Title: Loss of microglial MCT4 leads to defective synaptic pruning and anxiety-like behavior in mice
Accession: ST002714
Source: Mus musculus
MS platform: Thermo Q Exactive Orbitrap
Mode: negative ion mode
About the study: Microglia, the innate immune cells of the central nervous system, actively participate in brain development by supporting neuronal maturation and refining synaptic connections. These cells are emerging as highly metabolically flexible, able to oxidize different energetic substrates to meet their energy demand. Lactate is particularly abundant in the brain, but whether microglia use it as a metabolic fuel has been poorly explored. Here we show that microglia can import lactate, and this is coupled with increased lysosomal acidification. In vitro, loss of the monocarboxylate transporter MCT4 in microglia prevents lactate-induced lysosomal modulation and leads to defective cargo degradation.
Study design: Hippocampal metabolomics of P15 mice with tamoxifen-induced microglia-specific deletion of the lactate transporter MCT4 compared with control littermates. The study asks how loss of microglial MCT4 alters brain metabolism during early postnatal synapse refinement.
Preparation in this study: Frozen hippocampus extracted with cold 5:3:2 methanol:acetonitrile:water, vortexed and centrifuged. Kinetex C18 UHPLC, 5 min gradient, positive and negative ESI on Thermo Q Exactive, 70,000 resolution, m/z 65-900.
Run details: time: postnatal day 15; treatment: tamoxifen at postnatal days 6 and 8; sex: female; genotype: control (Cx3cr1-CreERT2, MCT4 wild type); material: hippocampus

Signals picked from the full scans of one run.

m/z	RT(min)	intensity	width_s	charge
444.032	0.59	6.7e5	2	1
487.074	0.59	2.1e5	2	-
653.139	0.59	1.9e5	1	-
166.017	0.60	2.6e5	3	1
94.979	0.62	5.6e5	2	-
202.986	0.62	2.7e5	2	-
160.976	0.62	1.3e5	2	-
168.027	0.62	1.3e5	2	-
189.003	0.63	1.7e6	1	1
117.018	0.63	8.4e5	1	-
379.015	0.63	7.0e5	1	1
221.059	0.63	5.6e5	2	1
71.012	0.63	5.4e5	2	-
161.008	0.63	4.9e5	1	-
217.002	0.63	4.4e5	2	1
288.929	0.63	3.4e5	1	-
286.980	0.63	1.7e5	2	-
174.991	0.63	1.6e5	2	-
141.016	0.63	1.6e5	2	-
99.007	0.63	1.3e5	2	-
235.973	0.63	1.2e5	3	-
117.054	0.63	1.3e5	2	-
181.028	0.63	1.1e5	1	-
179.055	0.64	7.5e6	2	1
239.076	0.64	3.7e6	2	1
104.034	0.64	3.7e6	2	1
225.061	0.64	1.5e6	2	1
314.018	0.64	5.6e5	1	-
221.983	0.64	4.5e5	2	-
161.044	0.64	3.7e5	2	-
131.045	0.64	3.4e5	2	-
214.048	0.64	3.2e5	2	-
215.032	0.64	2.1e5	2	-
75.007	0.64	2.0e5	11	-
106.979	0.64	1.9e5	1	-
597.027	0.64	1.7e5	1	-
472.053	0.64	1.4e5	2	-
431.090	0.64	1.4e5	1	-
521.032	0.64	1.2e5	1	-
411.983	0.64	1.2e5	1	-
847.057	0.64	1.2e5	1	-
722.042	0.64	1.1e5	1	-
124.006	0.64	1.8e8	2	1
145.060	0.64	3.4e7	2	1
249.021	0.64	9.4e6	2	1
125.009	0.64	3.8e6	2	-
102.054	0.64	3.5e6	2	1
499.051	0.64	2.6e6	1	1
127.050	0.64	2.2e6	2	1
79.955	0.64	1.9e6	1	-
74.023	0.64	1.4e6	2	1
125.005	0.64	1.3e6	2	-
624.065	0.64	1.2e6	1	1
749.080	0.64	8.7e5	1	1
270.076	0.64	8.6e5	2	1
83.023	0.64	6.2e5	12	-
125.003	0.64	5.7e5	2	-
874.094	0.64	5.5e5	1	1
374.036	0.64	3.1e5	1	-
146.058	0.64	2.4e5	2	-
325.125	0.64	2.3e5	2	-
98.023	0.64	1.5e5	8	-
81.951	0.64	1.1e5	1	-
79.956	0.65	1.7e6	2	-
118.049	0.65	1.4e6	2	1
304.070	0.65	3.8e5	2	1
131.081	0.65	1.7e5	2	-
174.087	0.65	1.5e5	2	-
88.039	0.65	8.6e6	1	1
218.102	0.65	1.4e6	1	-
505.105	0.65	5.4e5	1	-
630.120	0.65	4.4e5	1	-
181.071	0.65	2.6e5	2	-
285.112	0.65	1.2e5	1	-
511.160	0.66	7.3e5	1	1
364.091	0.66	2.0e5	2	-
380.091	0.66	1.4e5	2	-
642.230	0.66	1.4e5	1	-
151.060	0.66	1.1e5	1	-
767.244	0.66	1.1e5	1	-
88.039	0.66	2.6e7	2	1
130.061	0.66	1.7e7	1	1
261.131	0.66	1.1e6	1	1
386.146	0.66	7.5e5	1	1
392.201	0.66	5.3e5	1	1
255.076	0.66	5.0e5	1	1
310.125	0.66	4.6e5	1	1
779.354	0.66	4.6e5	1	1
112.050	0.66	2.5e5	3	-
517.215	0.66	2.3e5	1	-
773.299	0.66	2.0e5	1	-
276.131	0.66	1.8e5	1	-
131.058	0.66	1.8e5	1	-
654.339	0.66	1.5e5	1	-
407.200	0.66	1.3e5	1	-
228.038	0.66	1.2e5	2	-
154.061	0.67	9.4e5	3	1
114.054	0.67	8.2e5	1	-
157.035	0.67	3.2e5	1	-
277.058	0.67	1.8e5	2	-
283.113	0.67	1.6e5	2	-
100.021	0.68	2.0e5	1	-
144.011	0.68	1.8e5	1	-
163.060	0.68	1.2e5	1	-
223.081	0.68	1.2e5	1	-
239.114	0.68	6.2e5	1	1
225.099	0.68	4.0e5	2	1
83.012	0.68	1.1e5	2	-
99.007	0.69	3.1e6	1	1
151.025	0.69	1.4e6	1	1
116.070	0.69	1.1e6	2	1
316.034	0.69	8.7e5	2	1
304.078	0.69	7.3e5	2	1
347.025	0.69	5.5e5	1	1
147.029	0.69	3.4e5	3	1
383.046	0.69	2.3e5	2	-
337.089	0.69	2.0e5	1	-
101.023	0.69	1.9e5	3	-
190.053	0.69	1.7e5	2	-
319.078	0.69	1.2e5	2	-
209.029	0.69	1.1e5	4	-
135.030	0.69	8.5e6	2	1
267.073	0.69	6.8e6	2	1
129.018	0.69	3.4e6	2	1
173.008	0.69	3.1e6	2	1
111.007	0.69	2.1e6	2	1
243.062	0.69	1.8e6	2	1
142.997	0.69	1.7e6	2	1
112.986	0.69	1.7e6	2	1
180.065	0.69	1.6e6	2	-
226.996	0.69	1.4e6	2	1
71.012	0.69	1.4e6	2	1
116.927	0.69	7.5e5	7	-
85.028	0.69	7.3e5	2	-
111.018	0.69	7.2e5	2	-
148.042	0.69	6.2e5	2	-
233.030	0.69	5.3e5	2	1
242.078	0.69	5.2e5	2	-
145.013	0.69	5.2e5	2	-
270.986	0.69	3.6e5	2	1
365.035	0.69	3.5e5	2	-
121.028	0.69	3.3e5	2	-
392.088	0.69	3.2e5	2	-
219.014	0.69	3.2e5	2	1
322.089	0.69	2.4e5	2	1
205.034	0.69	2.4e5	2	1
282.084	0.69	2.3e5	2	1
398.142	0.69	2.2e5	2	-
237.025	0.69	2.1e5	2	-
368.076	0.69	1.5e5	2	-
288.996	0.69	1.3e5	2	-
289.067	0.69	1.2e5	2	-
303.083	0.69	1.2e5	2	-
365.049	0.69	1.2e5	2	-
115.002	0.69	1.1e5	2	-
374.131	0.69	1.1e5	2	-
130.086	0.70	1.8e6	2	1
89.023	0.70	1.3e6	4	-
96.968	0.71	2.0e6	3	-
71.012	0.72	3.7e5	3	-
94.979	0.73	7.2e5	5	-
202.986	0.73	2.4e5	5	1
174.991	0.73	1.5e5	4	1
160.976	0.73	1.4e5	4	-
90.970	0.73	1.2e5	3	-
188.971	0.73	1.2e5	4	-
132.980	0.73	1.1e5	3	-
141.016	0.74	3.3e5	4	-
162.959	0.75	1.4e5	2	-
100.984	0.75	1.4e5	2	-
145.097	0.76	4.8e5	4	1
84.989	0.76	4.8e5	2	-
234.923	0.76	1.8e5	1	-
166.993	0.76	1.7e5	2	-
190.954	0.76	1.6e5	2	-
218.949	0.76	1.5e5	1	-
232.965	0.76	1.4e5	1	-
152.977	0.76	1.2e5	2	-
112.984	0.77	2.1e6	5	1
99.005	0.77	6.9e5	4	-
181.008	0.77	2.1e5	3	-
248.939	0.77	1.4e5	2	-
128.979	0.77	1.2e5	2	-
262.955	0.77	1.1e5	2	-
141.015	0.77	1.3e7	2	1
156.990	0.77	3.4e6	1	-
127.000	0.78	6.8e6	4	1
196.982	0.78	1.3e5	4	-
194.988	0.78	1.3e5	4	-
362.948	0.78	1.1e5	4	-
223.019	0.79	6.5e5	3	1
320.997	0.79	6.4e5	3	1
306.981	0.79	4.4e5	3	1
209.003	0.79	3.9e5	3	1
404.958	0.79	3.8e5	3	1
305.023	0.79	2.5e5	2	1
403.000	0.79	2.2e5	2	1
291.007	0.79	2.2e5	3	1
292.965	0.79	2.1e5	3	1
388.984	0.79	2.1e5	3	1
390.942	0.79	1.9e5	3	-
486.961	0.79	1.3e5	2	1
376.963	0.79	1.2e5	3	-
374.968	0.79	1.2e5	3	-
336.971	0.79	7.4e5	3	1
238.993	0.79	7.4e5	3	1
418.974	0.79	4.6e5	2	1
224.978	0.79	4.1e5	4	1
434.947	0.79	3.7e5	3	1
502.935	0.79	1.9e5	3	1
516.950	0.79	1.7e5	3	1
500.977	0.79	1.3e5	2	1
600.912	0.79	1.2e5	3	1
392.937	0.79	1.2e5	3	-
584.938	0.79	1.1e5	2	-
488.919	0.79	1.1e5	3	1
156.990	0.81	8.7e6	2	1
322.955	0.81	5.2e5	3	1
352.945	0.81	4.9e5	2	1
420.932	0.81	3.6e5	3	1
338.929	0.81	3.3e5	3	1
254.967	0.81	3.1e5	3	1
308.939	0.81	2.1e5	3	1
406.916	0.81	2.0e5	3	-
240.952	0.81	1.9e5	4	-
436.906	0.81	1.9e5	3	1
450.922	0.81	1.8e5	2	1
518.909	0.81	1.5e5	2	1
532.924	0.81	1.4e5	2	1
210.962	0.81	1.4e5	4	-
378.921	0.81	1.1e5	4	-
142.974	0.81	3.5e6	4	1
158.969	0.81	1.9e5	5	-
324.913	0.81	1.3e5	3	-
114.979	0.82	2.8e5	6	-
128.958	0.83	1.5e6	6	1
135.030	0.83	9.0e5	3	1
180.066	0.83	1.4e5	4	-
144.953	0.84	2.2e5	4	-
173.103	0.84	1.7e5	7	1
250.897	0.84	1.3e5	4	-
130.086	0.85	8.2e5	5	1
100.963	0.85	3.2e5	6	-
116.958	0.86	1.3e5	8	-
243.062	0.88	1.8e5	5	1
94.979	0.90	6.6e5	6	-
146.960	0.96	2.4e5	6	-
267.073	0.97	1.5e6	3	1
83.023	0.98	6.6e5	6	-
94.979	1.02	7.2e5	3	-
98.023	1.02	1.1e5	53	-
116.927	1.03	8.5e5	4	-
94.979	1.03	8.0e5	3	-
83.023	1.03	7.0e5	10	1
164.070	1.03	3.4e5	2	-
103.013	1.03	1.1e5	54	-
97.039	1.04	1.3e5	69	1
116.927	1.08	9.0e5	3	-
115.050	1.08	1.1e5	47	-
94.979	1.09	8.2e5	5	-
160.976	1.09	3.0e5	21	-
146.960	1.09	3.0e5	10	-
117.927	1.09	1.2e5	22	-
132.981	1.09	1.2e5	30	-
146.960	1.16	2.5e5	3	-
116.927	1.19	8.6e5	4	-
164.070	1.19	6.0e5	4	-
146.960	1.19	2.6e5	9	-
194.905	1.19	1.4e5	35	-
134.893	1.19	1.4e5	36	-
94.979	1.20	7.7e5	2	-
83.023	1.20	6.2e5	5	-
94.979	1.22	7.6e5	8	-
160.976	1.22	2.8e5	2	-
155.000	1.22	1.8e5	13	-
83.023	1.24	6.3e5	7	-
160.976	1.31	2.5e5	5	-
83.023	1.36	6.0e5	5	-
132.980	1.39	1.1e5	3	-
160.976	1.40	2.9e5	5	-
94.979	1.44	7.7e5	5	-
90.970	1.44	1.2e5	42	-
155.000	1.45	1.8e5	12	-
132.980	1.45	1.2e5	5	-
174.991	1.48	1.8e5	53	-
94.979	1.50	6.4e5	12	-
187.009	1.51	1.4e5	29	-
118.965	1.53	1.6e5	49	-
160.976	1.58	3.3e5	19	-
146.960	1.64	4.0e5	25	1
134.046	1.69	2.2e5	2	1
203.082	1.71	9.2e5	2	1
106.040	1.71	2.4e5	5	1
168.988	1.71	7.4e5	2	-
212.978	1.71	3.8e5	2	-
115.075	1.71	3.3e5	2	1
213.015	1.71	2.7e5	2	-
171.102	1.73	2.1e5	3	1
149.060	1.73	2.1e5	2	1
248.079	1.75	1.3e6	1	2
112.984	1.76	5.3e5	10	1
121.028	1.78	2.6e5	6	-
117.927	1.78	1.9e5	11	-
116.927	1.79	1.1e6	15	-
241.074	1.79	8.1e5	7	-
426.967	1.79	6.9e5	1	1
286.084	1.79	5.6e5	6	1
127.000	1.79	4.5e5	15	1
161.099	1.79	4.3e5	10	1
241.081	1.79	1.5e5	6	-
275.054	1.79	5.0e5	5	1
443.141	1.79	2.2e5	5	1
302.073	1.79	1.1e5	6	1
299.044	1.80	1.0e6	4	-
300.043	1.80	1.4e5	4	1
301.041	1.80	1.1e5	4	1
239.077	1.81	1.2e7	6	1
285.083	1.81	5.6e6	6	-
299.098	1.81	4.1e6	6	1
221.067	1.81	5.4e5	6	1
287.080	1.81	3.6e5	6	-
242.175	1.81	1.8e5	2	-
121.028	1.81	3.5e5	2	1
342.000	1.82	2.6e5	4	-
356.016	1.82	1.3e5	3	-
201.025	1.82	1.2e5	5	-
202.987	1.83	1.8e6	5	1
217.002	1.83	1.8e6	5	1
188.971	1.83	1.7e6	5	1
235.973	1.83	1.2e6	5	1
174.955	1.83	1.2e6	5	1
234.975	1.83	1.1e6	5	1
177.967	1.83	5.8e5	5	1
221.957	1.83	5.0e5	5	1
207.942	1.83	2.2e5	5	-
341.002	1.83	1.6e5	4	-
355.018	1.83	1.2e5	3	-
220.960	1.83	3.4e5	5	1
163.951	1.83	2.0e5	5	1
206.944	1.83	1.5e5	7	-
160.938	1.83	1.3e5	5	-
338.060	1.83	1.1e5	4	1
222.120	1.84	1.2e5	10	-
165.040	1.85	1.2e5	2	-
129.091	1.85	1.1e5	11	1
297.153	1.85	1.3e6	2	1
265.148	1.86	1.6e6	2	1
106.040	1.86	2.1e5	2	-
568.267	1.86	1.5e5	2	1
619.288	1.86	1.1e5	2	1
237.098	1.87	2.1e5	8	-
144.044	1.87	1.6e5	2	-
123.901	1.87	1.3e5	7	-
311.168	1.88	3.2e6	2	1
221.121	1.89	7.1e6	10	1
207.105	1.89	1.7e6	10	1
309.174	1.89	2.0e5	2	1
283.104	1.90	1.6e5	10	1
325.184	1.91	2.6e6	2	1
293.177	1.91	8.2e5	1	1
339.199	1.92	1.6e6	2	1
365.164	1.96	2.1e5	12	1
916.471	1.96	1.3e5	2	2
143.106	1.97	1.4e5	3	1
351.203	2.00	4.1e5	10	1
106.040	2.00	2.5e5	4	-
157.122	2.07	1.8e5	2	1
106.040	2.15	1.0e6	4	-
171.138	2.15	1.4e5	3	1
83.023	2.16	3.3e5	16	1
92.024	2.16	2.1e5	15	-
93.008	2.16	1.5e5	9	-
108.019	2.16	1.3e5	9	1
99.018	2.16	1.2e5	9	-
124.014	2.21	1.2e5	8	-
165.040	2.24	2.0e5	2	-
365.218	2.25	6.1e5	17	1
467.286	2.25	4.4e5	27	1
305.197	2.25	3.6e5	18	1
134.893	2.25	3.5e5	3	-
443.242	2.25	3.0e5	5	1
453.270	2.25	2.1e5	33	1
107.035	2.25	2.0e5	14	1
132.055	2.25	1.3e5	16	-
133.051	2.25	1.2e5	15	1
107.043	2.25	1.1e5	9	-
145.051	2.25	1.5e5	14	1
120.055	2.25	1.2e5	16	-
131.035	2.26	2.5e5	14	1
90.008	2.26	2.1e5	4	-
122.034	2.26	1.5e5	5	1
147.030	2.26	1.4e5	4	1
120.019	2.26	1.4e5	4	-
130.040	2.27	1.6e5	16	1
883.533	2.28	1.2e5	5	1
205.159	2.29	6.8e5	2	-
199.169	2.32	2.5e5	2	-
297.047	2.32	1.1e5	1	-
375.293	2.34	2.1e6	52	1
90.008	2.34	1.1e5	3	-
